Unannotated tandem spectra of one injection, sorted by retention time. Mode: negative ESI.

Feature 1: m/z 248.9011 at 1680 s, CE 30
249.0484,5 / 249.0043,8 / 248.9734,999

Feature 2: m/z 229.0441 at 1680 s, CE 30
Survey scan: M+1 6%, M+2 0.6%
182.9881,94 / 112.9845,999 / 68.9945,245

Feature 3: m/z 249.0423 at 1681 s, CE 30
249.0043,6 / 248.9734,999 / 248.9430,7 / 248.9021,5

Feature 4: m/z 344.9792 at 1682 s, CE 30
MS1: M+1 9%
280.9827,999 / 225.1409,223 / 186.9928,151 / 184.8669,146 / 112.9842,227 / 80.8940,144 / 80.0685,148 / 57.0236,157

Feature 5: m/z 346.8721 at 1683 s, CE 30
346.8714,45 / 320.7492,21 / 313.3152,21 / 248.9733,999 / 218.9800,20 / 204.1170,21 / 175.9541,22 / 158.8667,22 / 128.0091,34

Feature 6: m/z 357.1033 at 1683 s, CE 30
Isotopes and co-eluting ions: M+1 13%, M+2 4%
248.9733,185 / 225.1447,26 / 114.9350,124 / 112.9844,999 / 68.9945,234

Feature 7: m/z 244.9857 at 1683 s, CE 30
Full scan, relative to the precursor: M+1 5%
180.9887,999

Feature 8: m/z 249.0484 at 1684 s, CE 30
249.0457,5 / 249.0036,7 / 248.9971,5 / 248.9734,999 / 248.9494,5 / 248.9424,6

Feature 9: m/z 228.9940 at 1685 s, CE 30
182.9880,91 / 112.9844,999 / 68.9945,235

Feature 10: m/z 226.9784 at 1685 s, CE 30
158.9776,40 / 130.9825,30 / 112.9844,999 / 68.9945,203

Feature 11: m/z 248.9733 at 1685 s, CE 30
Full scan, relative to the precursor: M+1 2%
249.0452,6 / 248.9970,5 / 248.9733,999 / 248.9426,7

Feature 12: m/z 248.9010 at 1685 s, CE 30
249.0044,9 / 248.9734,999 / 248.9497,6

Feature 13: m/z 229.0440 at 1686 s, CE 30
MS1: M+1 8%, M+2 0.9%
182.9880,97 / 112.9845,999 / 68.9945,240

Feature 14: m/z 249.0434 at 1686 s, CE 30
249.0457,955 / 154.9730,999

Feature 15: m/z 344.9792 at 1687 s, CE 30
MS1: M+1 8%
329.1714,236 / 280.9834,999 / 225.1458,269 / 163.0788,203 / 149.0387,188 / 55.9621,188

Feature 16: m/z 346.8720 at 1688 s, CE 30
346.8725,89 / 257.9406,22 / 248.9733,999 / 225.1443,20 / 128.0090,38

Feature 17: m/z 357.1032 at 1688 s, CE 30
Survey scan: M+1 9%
312.9113,26 / 248.9733,219 / 225.1544,23 / 225.1441,24 / 114.9352,147 / 112.9845,999 / 68.9945,249

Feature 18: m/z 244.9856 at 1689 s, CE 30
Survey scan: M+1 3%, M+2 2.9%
180.9887,999

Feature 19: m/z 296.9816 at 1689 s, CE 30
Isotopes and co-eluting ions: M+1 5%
112.9844,999 / 68.9945,180

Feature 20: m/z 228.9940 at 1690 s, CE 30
182.9880,94 / 112.9845,999 / 68.9945,243

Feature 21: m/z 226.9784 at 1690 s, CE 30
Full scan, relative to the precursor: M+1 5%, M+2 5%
224.9015,28 / 158.9776,46 / 130.9824,25 / 112.9845,999 / 68.9945,200

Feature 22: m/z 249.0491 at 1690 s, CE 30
249.0454,6 / 249.0043,6 / 248.9971,6 / 248.9733,999 / 248.9428,7

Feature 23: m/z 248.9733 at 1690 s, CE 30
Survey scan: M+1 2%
249.0041,8 / 248.9733,999

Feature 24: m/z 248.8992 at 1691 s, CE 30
249.0036,5 / 248.9733,999 / 248.9426,7 / 248.9019,5

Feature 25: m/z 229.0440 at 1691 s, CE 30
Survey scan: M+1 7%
182.9881,99 / 112.9845,999 / 68.9945,251

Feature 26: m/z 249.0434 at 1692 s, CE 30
249.0455,6 / 249.0043,8 / 248.9733,999 / 248.9496,6

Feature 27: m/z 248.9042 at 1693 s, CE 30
249.0034,5 / 248.9971,6 / 248.9733,999 / 248.9424,7

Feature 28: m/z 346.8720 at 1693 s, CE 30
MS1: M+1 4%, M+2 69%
346.8731,66 / 257.9393,20 / 248.9733,999 / 128.0090,32

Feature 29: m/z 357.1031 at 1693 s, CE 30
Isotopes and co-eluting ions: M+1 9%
248.9733,190 / 225.1412,24 / 114.9352,161 / 112.9844,999 / 68.9945,233

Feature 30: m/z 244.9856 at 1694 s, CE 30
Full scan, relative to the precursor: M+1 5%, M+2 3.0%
225.1509,20 / 180.9888,999

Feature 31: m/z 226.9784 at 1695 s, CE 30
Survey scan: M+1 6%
158.9778,41 / 130.9827,26 / 112.9844,999 / 68.9945,219

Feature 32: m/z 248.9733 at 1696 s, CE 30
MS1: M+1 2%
248.9970,6 / 248.9733,999 / 248.9423,7

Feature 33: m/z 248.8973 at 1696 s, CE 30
249.0456,6 / 249.0044,7 / 248.9734,999 / 248.9433,6

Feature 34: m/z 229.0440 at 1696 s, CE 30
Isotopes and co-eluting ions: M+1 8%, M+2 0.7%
182.9880,97 / 112.9845,999 / 68.9945,238

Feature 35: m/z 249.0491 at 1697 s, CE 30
248.9972,7 / 248.9734,999 / 248.9425,7 / 248.9018,5

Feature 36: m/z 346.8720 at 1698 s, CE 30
346.8724,56 / 248.9733,999

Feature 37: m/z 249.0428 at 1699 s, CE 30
249.0040,5 / 248.9972,5 / 248.9735,999 / 248.9493,5 / 248.9429,7

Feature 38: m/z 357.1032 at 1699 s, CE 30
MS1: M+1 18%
312.9097,28 / 248.9733,250 / 114.9351,198 / 112.9844,999 / 68.9945,251

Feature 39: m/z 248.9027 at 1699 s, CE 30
249.0456,6 / 249.0042,8 / 248.9734,999

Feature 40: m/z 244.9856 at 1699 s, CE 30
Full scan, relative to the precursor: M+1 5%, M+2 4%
180.9887,999 / 112.9844,21

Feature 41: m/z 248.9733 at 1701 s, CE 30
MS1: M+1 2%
249.0456,6 / 249.0041,7 / 248.9733,999 / 248.9496,6 / 248.9428,5

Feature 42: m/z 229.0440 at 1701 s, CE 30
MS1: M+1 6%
182.9880,94 / 112.9845,999 / 68.9945,239

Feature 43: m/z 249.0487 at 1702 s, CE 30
249.0035,6 / 248.9971,5 / 248.9733,999 / 248.9424,6 / 248.8997,5

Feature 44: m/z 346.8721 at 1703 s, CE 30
346.8721,66 / 257.9386,22 / 248.9734,999 / 128.0092,20

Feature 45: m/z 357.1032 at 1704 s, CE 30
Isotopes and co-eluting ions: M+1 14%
312.9109,28 / 248.9733,293 / 166.8896,23 / 114.9352,279 / 112.9845,999 / 68.9945,224

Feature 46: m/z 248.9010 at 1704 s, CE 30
249.0039,7 / 248.9734,999 / 248.9495,6 / 248.9425,5 / 248.9008,5

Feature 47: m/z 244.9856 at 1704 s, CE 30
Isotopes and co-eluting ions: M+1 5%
180.9887,999

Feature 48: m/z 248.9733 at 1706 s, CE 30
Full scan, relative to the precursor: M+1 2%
249.0044,8 / 248.9734,999

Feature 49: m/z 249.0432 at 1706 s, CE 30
249.0043,8 / 248.9734,999

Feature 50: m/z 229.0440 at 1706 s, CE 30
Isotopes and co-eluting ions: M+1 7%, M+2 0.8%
182.9880,94 / 112.9844,999 / 68.9945,241

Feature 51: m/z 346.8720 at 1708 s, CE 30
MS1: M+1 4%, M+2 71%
346.8723,60 / 248.9733,999

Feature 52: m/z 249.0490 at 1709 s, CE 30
249.0458,6 / 249.0038,7 / 248.9733,999 / 248.9494,6 / 248.9424,6

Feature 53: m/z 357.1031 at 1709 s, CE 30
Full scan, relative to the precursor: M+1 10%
248.9732,261 / 114.9351,191 / 112.9845,999 / 68.9944,213

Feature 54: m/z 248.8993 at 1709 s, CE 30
249.0458,6 / 249.0042,6 / 248.9733,999 / 248.9430,7

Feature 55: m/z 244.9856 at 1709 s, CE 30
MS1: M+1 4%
222.6950,36 / 222.6831,27 / 180.9888,999

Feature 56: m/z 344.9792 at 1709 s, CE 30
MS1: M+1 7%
307.9867,227 / 280.9832,999 / 257.2473,220 / 198.1900,185 / 188.0657,220 / 94.9051,202 / 59.0557,201

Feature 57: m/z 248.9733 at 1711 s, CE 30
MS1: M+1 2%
248.9733,999 / 62.2425,10

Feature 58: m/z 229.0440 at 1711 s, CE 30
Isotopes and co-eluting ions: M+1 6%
182.9880,95 / 112.9844,999 / 68.9945,243

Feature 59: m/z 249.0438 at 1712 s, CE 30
249.0457,6 / 249.0037,5 / 248.9733,999 / 248.9425,7

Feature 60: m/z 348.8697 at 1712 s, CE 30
348.8695,70 / 248.9732,999

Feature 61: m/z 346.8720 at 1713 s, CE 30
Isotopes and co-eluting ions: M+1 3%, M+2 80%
346.8719,60 / 257.9399,23 / 248.9733,999

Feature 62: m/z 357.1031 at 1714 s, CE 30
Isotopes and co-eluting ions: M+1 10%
312.9109,23 / 248.9732,301 / 114.9352,225 / 112.9845,999 / 68.9944,214

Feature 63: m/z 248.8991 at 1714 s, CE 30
249.0448,5 / 248.9970,5 / 248.9733,999 / 248.9424,7

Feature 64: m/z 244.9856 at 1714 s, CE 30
225.1407,23 / 180.9888,999

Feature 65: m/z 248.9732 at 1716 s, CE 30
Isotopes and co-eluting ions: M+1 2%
249.0456,6 / 248.9733,999 / 248.9427,7

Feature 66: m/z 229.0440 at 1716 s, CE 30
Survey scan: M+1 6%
182.9880,99 / 112.9844,999 / 68.9945,246

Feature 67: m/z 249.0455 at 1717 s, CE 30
249.0034,6 / 248.9972,5 / 248.9733,999 / 248.9493,5 / 248.9423,7 / 248.9037,5

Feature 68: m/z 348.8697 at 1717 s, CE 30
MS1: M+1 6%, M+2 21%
348.8693,56 / 248.9732,999

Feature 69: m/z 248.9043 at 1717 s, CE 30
248.9970,5 / 248.9732,999 / 248.9422,7

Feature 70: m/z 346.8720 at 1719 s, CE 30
346.8715,59 / 257.9397,21 / 248.9733,999

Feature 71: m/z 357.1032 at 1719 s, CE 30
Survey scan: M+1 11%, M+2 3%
312.9113,40 / 248.9733,456 / 225.1490,20 / 114.9352,322 / 112.9844,999 / 68.9945,257

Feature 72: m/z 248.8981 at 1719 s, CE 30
249.0457,6 / 249.0039,5 / 248.9971,6 / 248.9733,999 / 248.9427,7

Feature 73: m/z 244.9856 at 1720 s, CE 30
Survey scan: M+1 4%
180.9887,999 / 112.9845,25

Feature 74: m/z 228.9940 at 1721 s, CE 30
182.9880,99 / 112.9845,999 / 68.9945,233

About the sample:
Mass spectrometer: Thermo Q Exactive HF-X Orbitrap
Method: reversed phase C30, polarity switching
Run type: pooled QC
Run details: chromatography: Reversed phase; Thermo Accucore C30 (150 x 2.1 mm, 2.6 µm); material: Blood (plasma); sec fraction: QC Pool; sample source: Plasma VLDL Fraction
Dataset: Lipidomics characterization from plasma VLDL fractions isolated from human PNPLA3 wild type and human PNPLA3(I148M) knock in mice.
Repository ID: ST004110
